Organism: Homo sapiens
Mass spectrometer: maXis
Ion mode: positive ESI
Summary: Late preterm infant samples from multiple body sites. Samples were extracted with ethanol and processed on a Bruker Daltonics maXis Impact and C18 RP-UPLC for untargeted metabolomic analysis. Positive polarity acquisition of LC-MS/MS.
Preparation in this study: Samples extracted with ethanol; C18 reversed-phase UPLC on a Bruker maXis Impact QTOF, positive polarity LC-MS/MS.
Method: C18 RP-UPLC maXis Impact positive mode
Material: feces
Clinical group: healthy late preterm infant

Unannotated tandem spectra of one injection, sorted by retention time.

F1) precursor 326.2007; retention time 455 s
VS (> 70 %): 205.0201, 249.0482
S (30–70 %): 179.0049, 293.0759
M (10–30 %): 116.9653, 134.9772, 147.0406, 176.9894, 222.0232, 223.0314

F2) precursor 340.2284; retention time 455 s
VS (> 70 %): 105.0365, 340.2285
S (30–70 %): 163.0798, 251.0872
M (10–30 %): 161.0695, 207.0587, 233.0740, 249.1230, 277.1026, 318.2144

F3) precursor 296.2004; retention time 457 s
VS (> 70 %): 251.0865, 296.2014
S (30–70 %): 161.0674, 163.0319, 183.0826, 205.0979, 207.0595, 233.0756, 277.1022
M (10–30 %): 181.0426

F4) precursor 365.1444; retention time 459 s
VS (> 70 %): 365.1444
M (10–30 %): 105.0376, 207.0641, 362.7433
W (≤ 10 %): 153.0014, 161.0718, 181.0444, 251.0862, 321.1310, 362.2425

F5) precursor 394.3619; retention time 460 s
VS (> 70 %): 89.0617, 133.0896, 195.1278
M (10–30 %): 71.0863, 85.1039, 147.0406, 151.0999, 177.1141, 179.0035, 333.1552

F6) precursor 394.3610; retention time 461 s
VS (> 70 %): 89.0619, 133.0890, 195.1260
S (30–70 %): 333.1606
M (10–30 %): 85.1035, 147.0411, 151.0955, 205.0206, 331.1438, 334.1620

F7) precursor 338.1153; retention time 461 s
VS (> 70 %): 338.1136
S (30–70 %): 150.9850, 171.0132, 189.0464, 193.1261, 233.0763, 249.1213, 251.0839
M (10–30 %): 135.1192, 277.1052

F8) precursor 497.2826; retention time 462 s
VS (> 70 %): 497.2827
M (10–30 %): 441.2184
W (≤ 10 %): 293.1434, 367.1449, 367.2168, 385.1560, 395.2122, 396.2151, 423.2068, 442.2230

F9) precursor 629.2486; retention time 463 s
VS (> 70 %): 629.2484
M (10–30 %): 261.1160, 409.1341
W (≤ 10 %): 133.0896, 262.1197, 317.1845, 335.1977, 410.1400, 507.2080, 508.2157

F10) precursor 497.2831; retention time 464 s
VS (> 70 %): 497.2827
M (10–30 %): 441.2197
W (≤ 10 %): 133.0889, 293.1436, 367.1469, 367.2176, 395.2140, 396.2190, 423.2057, 442.2211

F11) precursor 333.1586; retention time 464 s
VS (> 70 %): 149.0631, 333.1595
S (30–70 %): 105.0355, 331.1435
M (10–30 %): 134.9924, 141.0003, 165.0025, 255.0742, 283.1208, 329.1278

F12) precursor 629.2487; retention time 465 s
VS (> 70 %): 629.2486
M (10–30 %): 261.1156, 409.1344, 507.2088
W (≤ 10 %): 89.0616, 133.0888, 262.1178, 335.1963, 410.1397, 508.2144

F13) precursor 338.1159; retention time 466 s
VS (> 70 %): 338.1131
S (30–70 %): 105.0358
M (10–30 %): 130.0686, 150.9888, 156.9989, 176.0734, 177.0104, 195.0234, 212.9887, 253.0230

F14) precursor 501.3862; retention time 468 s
VS (> 70 %): 501.3869
M (10–30 %): 499.3858
W (≤ 10 %): 105.0359, 149.0626, 192.1426, 293.2174, 315.2058, 337.2464, 498.2928, 498.3712

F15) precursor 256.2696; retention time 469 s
VS (> 70 %): 256.2697
M (10–30 %): 88.0789
W (≤ 10 %): 102.0933, 169.0067

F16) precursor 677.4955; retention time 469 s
VS (> 70 %): 677.4948
S (30–70 %): 365.1435
M (10–30 %): 337.1119
W (≤ 10 %): 149.0625, 184.0776, 338.1147, 366.1461, 674.4669, 675.4449, 675.4728

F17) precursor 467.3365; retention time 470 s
VS (> 70 %): 188.0750
S (30–70 %): 159.0956
M (10–30 %): 146.0633, 189.0783, 205.1018
W (≤ 10 %): 130.0686, 132.0832, 144.0839, 160.0983, 170.0631

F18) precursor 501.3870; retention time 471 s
VS (> 70 %): 501.3870
M (10–30 %): 499.3846
W (≤ 10 %): 133.0906, 149.0612, 498.3742

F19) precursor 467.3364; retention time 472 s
VS (> 70 %): 188.0747
S (30–70 %): 159.0954
M (10–30 %): 146.0632, 189.0783, 205.1020
W (≤ 10 %): 130.0668, 132.0835, 144.0841, 170.0632, 465.3435

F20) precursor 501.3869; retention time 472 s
VS (> 70 %): 501.3863
M (10–30 %): 499.3845
W (≤ 10 %): 149.0636, 154.0892

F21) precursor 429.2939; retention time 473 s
VS (> 70 %): 179.0742, 225.0809
S (30–70 %): 125.0992, 151.0791, 197.0859, 427.3123
M (10–30 %): 105.0363, 125.0630, 207.0702, 226.0837

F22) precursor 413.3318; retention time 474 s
VS (> 70 %): 413.3326
M (10–30 %): 149.0632
W (≤ 10 %): 105.0362, 150.9861, 159.1199, 168.9967, 239.0052, 283.0348, 411.3175, 411.3628

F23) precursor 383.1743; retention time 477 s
VS (> 70 %): 138.9869, 165.0036
S (30–70 %): 134.9915, 144.9971, 146.9917, 149.0065, 151.9947, 153.0025, 179.0186, 383.1750

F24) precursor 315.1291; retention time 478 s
VS (> 70 %): 149.0629
S (30–70 %): 105.0355
M (10–30 %): 150.0672
W (≤ 10 %): 77.0421, 95.0512, 105.0723, 106.0381

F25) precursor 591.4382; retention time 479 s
VS (> 70 %): 411.3705
S (30–70 %): 589.4403
M (10–30 %): 412.3747
W (≤ 10 %): 81.0721, 149.0625, 383.1751, 393.3610, 413.3783, 429.3806, 430.3851

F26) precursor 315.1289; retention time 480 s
VS (> 70 %): 149.0627
S (30–70 %): 105.0358
M (10–30 %): 150.0667
W (≤ 10 %): 106.0383

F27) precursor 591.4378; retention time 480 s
VS (> 70 %): 411.3700
S (30–70 %): 412.3736, 589.4385
W (≤ 10 %): 133.0892, 149.0620, 393.3614, 413.3780, 429.3788, 430.3822, 591.4367

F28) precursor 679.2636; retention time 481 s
VS (> 70 %): 365.1430
S (30–70 %): 337.1115, 677.4926
M (10–30 %): 307.2693, 338.1147, 366.1474
W (≤ 10 %): 133.0889, 308.2747, 366.1011, 367.1487

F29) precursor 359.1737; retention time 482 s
VS (> 70 %): 165.0015, 359.1738
S (30–70 %): 105.0356, 134.9917, 138.9874, 146.9911, 149.0070, 153.0027, 163.0789, 227.0526

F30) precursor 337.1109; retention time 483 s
VS (> 70 %): 337.1110
M (10–30 %): 165.0042, 189.0083, 331.1417, 333.1565, 335.1727
W (≤ 10 %): 174.9940, 199.0337, 283.1175, 334.1599

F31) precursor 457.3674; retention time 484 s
VS (> 70 %): 455.3604
S (30–70 %): 421.3542
M (10–30 %): 422.3571, 437.3475, 439.3641
W (≤ 10 %): 121.1027, 133.1031, 187.1506, 403.3429, 440.3678

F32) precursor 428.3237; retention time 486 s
VS (> 70 %): 120.0832
M (10–30 %): 121.0865, 166.0904, 428.3190
W (≤ 10 %): 95.0862, 133.1044, 149.1364, 167.0954, 340.2841, 381.3207

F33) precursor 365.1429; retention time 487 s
VS (> 70 %): 365.1430
M (10–30 %): 337.2115
W (≤ 10 %): 105.0349, 243.1039, 319.1965, 320.2096, 338.2150, 355.2286

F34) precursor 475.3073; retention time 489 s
VS (> 70 %): 251.0520, 307.1149, 363.1772
M (10–30 %): 139.0050, 185.0105, 252.0547, 308.1193, 364.1852, 472.3444
W (≤ 10 %): 149.0657

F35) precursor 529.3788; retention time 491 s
VS (> 70 %): 529.3796
W (≤ 10 %): 89.0622, 119.0896, 149.0638, 159.1241, 267.0494, 283.2657, 526.3868, 527.3056, 527.4003

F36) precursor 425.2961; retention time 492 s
VS (> 70 %): 425.2952
S (30–70 %): 180.9943
M (10–30 %): 152.9978, 162.9822
W (≤ 10 %): 134.9869, 149.0597, 199.0051

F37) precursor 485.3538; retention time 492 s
VS (> 70 %): 485.3540
W (≤ 10 %): 105.0356, 149.0627, 179.1466, 277.2223, 321.2524, 413.2233, 482.3606, 483.3313, 483.3876

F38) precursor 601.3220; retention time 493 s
VS (> 70 %): 601.3224
S (30–70 %): 315.1030
M (10–30 %): 179.0715, 259.0393, 499.2520, 527.2473, 545.2582
W (≤ 10 %): 316.1061, 471.1846, 501.2668

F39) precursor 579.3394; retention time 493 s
VS (> 70 %): 263.0001
S (30–70 %): 180.9933, 235.0048
M (10–30 %): 244.9893, 319.0640
W (≤ 10 %): 199.0041, 219.0102, 237.0574, 264.0035, 449.2010

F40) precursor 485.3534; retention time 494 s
VS (> 70 %): 485.3535
W (≤ 10 %): 105.0357, 149.0623, 163.0792, 482.2904, 482.3819, 483.2968, 483.3861

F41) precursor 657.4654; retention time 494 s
VS (> 70 %): 657.4654
M (10–30 %): 655.4484
W (≤ 10 %): 133.0886, 143.1104, 149.0615, 309.2849, 575.2344, 601.3277, 654.3983, 654.4497

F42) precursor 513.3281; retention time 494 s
VS (> 70 %): 513.3284
S (30–70 %): 511.3691
W (≤ 10 %): 149.0606, 203.1803, 333.1564, 510.2962

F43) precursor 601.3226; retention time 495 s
VS (> 70 %): 601.3222
S (30–70 %): 315.1032
M (10–30 %): 179.0716, 259.0392, 471.1844, 499.2529, 527.2471, 545.2585
W (≤ 10 %): 316.1066, 501.2668

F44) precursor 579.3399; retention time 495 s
VS (> 70 %): 263.0001
S (30–70 %): 180.9934, 235.0046
M (10–30 %): 244.9895, 264.0045, 319.0640
W (≤ 10 %): 162.9819, 199.0033, 219.0093, 237.0571

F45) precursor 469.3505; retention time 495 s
VS (> 70 %): 188.0744
S (30–70 %): 159.0947
M (10–30 %): 146.0628, 189.0772, 205.1013, 467.2690
W (≤ 10 %): 132.0834, 149.0637, 411.2037, 466.5452

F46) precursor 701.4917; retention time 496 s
VS (> 70 %): 701.4942
W (≤ 10 %): 124.0893, 149.0621, 177.1172, 215.1338, 216.1366, 263.0029, 365.1444, 697.9710, 699.4717

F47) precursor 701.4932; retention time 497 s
VS (> 70 %): 701.4940
M (10–30 %): 699.4780
W (≤ 10 %): 89.0597, 149.0627, 215.1363, 263.0020, 365.1409, 697.9832, 698.4311, 698.4734

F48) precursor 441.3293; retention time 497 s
VS (> 70 %): 441.3262
W (≤ 10 %): 95.0876, 105.0345, 121.1036, 123.1195, 135.1170, 149.0605, 161.1378, 253.0227, 389.1809

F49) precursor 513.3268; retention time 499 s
VS (> 70 %): 513.3282
M (10–30 %): 309.2836, 511.3696
W (≤ 10 %): 149.0630, 196.0889, 510.2983, 511.3281

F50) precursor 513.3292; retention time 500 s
VS (> 70 %): 513.3275
M (10–30 %): 511.3587
W (≤ 10 %): 105.0371, 133.0891, 149.0626, 309.2834, 371.2629, 416.2909, 511.3132

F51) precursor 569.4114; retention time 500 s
VS (> 70 %): 569.4111
M (10–30 %): 567.3936
W (≤ 10 %): 133.0887, 143.0358, 149.0637, 171.0312, 189.0431, 227.0973, 245.1102, 567.3257

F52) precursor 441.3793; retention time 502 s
VS (> 70 %): 107.0866, 121.1036, 123.1182, 133.1037, 135.1189, 149.1361, 159.1187, 161.1349, 177.1679, 405.3583

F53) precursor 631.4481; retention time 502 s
VS (> 70 %): 631.4507
W (≤ 10 %): 133.0876, 215.1323, 367.1152, 445.3243, 489.3452, 533.3721, 628.4484, 629.4078, 629.4685

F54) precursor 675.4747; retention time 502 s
VS (> 70 %): 365.1424, 675.4758
S (30–70 %): 337.1113, 672.4472
M (10–30 %): 366.1459, 672.9490, 673.4474, 673.4876
W (≤ 10 %): 338.1132, 577.4020

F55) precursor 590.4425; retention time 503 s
VS (> 70 %): 587.4218
S (30–70 %): 588.4243
W (≤ 10 %): 87.0461, 108.0887, 117.0926, 149.0643, 175.1355, 215.1324, 265.1246, 586.8713

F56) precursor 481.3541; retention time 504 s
VS (> 70 %): 202.0897
S (30–70 %): 159.0950
M (10–30 %): 160.0792, 203.0944, 219.1163, 421.3323, 479.3508
W (≤ 10 %): 130.0669, 132.0842, 201.0823

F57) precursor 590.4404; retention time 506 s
VS (> 70 %): 587.4229
S (30–70 %): 588.4263
W (≤ 10 %): 87.0458, 108.0874, 115.0774, 117.0943, 149.0611, 215.1290, 586.8666, 587.8759

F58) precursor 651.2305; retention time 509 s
VS (> 70 %): 337.1104
S (30–70 %): 309.2848
M (10–30 %): 338.1143
W (≤ 10 %): 133.0876, 215.1303, 310.2878, 339.1167, 648.4315, 649.4045, 649.4375

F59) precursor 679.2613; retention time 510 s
VS (> 70 %): 365.1421
S (30–70 %): 337.1096
M (10–30 %): 309.2827, 366.1458
W (≤ 10 %): 310.2887, 338.1145, 367.1466, 676.5181, 677.4436, 677.4875

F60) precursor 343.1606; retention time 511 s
VS (> 70 %): 105.0349, 163.0787
M (10–30 %): 164.0828
W (≤ 10 %): 95.0502, 106.0383, 150.9871, 163.0453, 324.3243
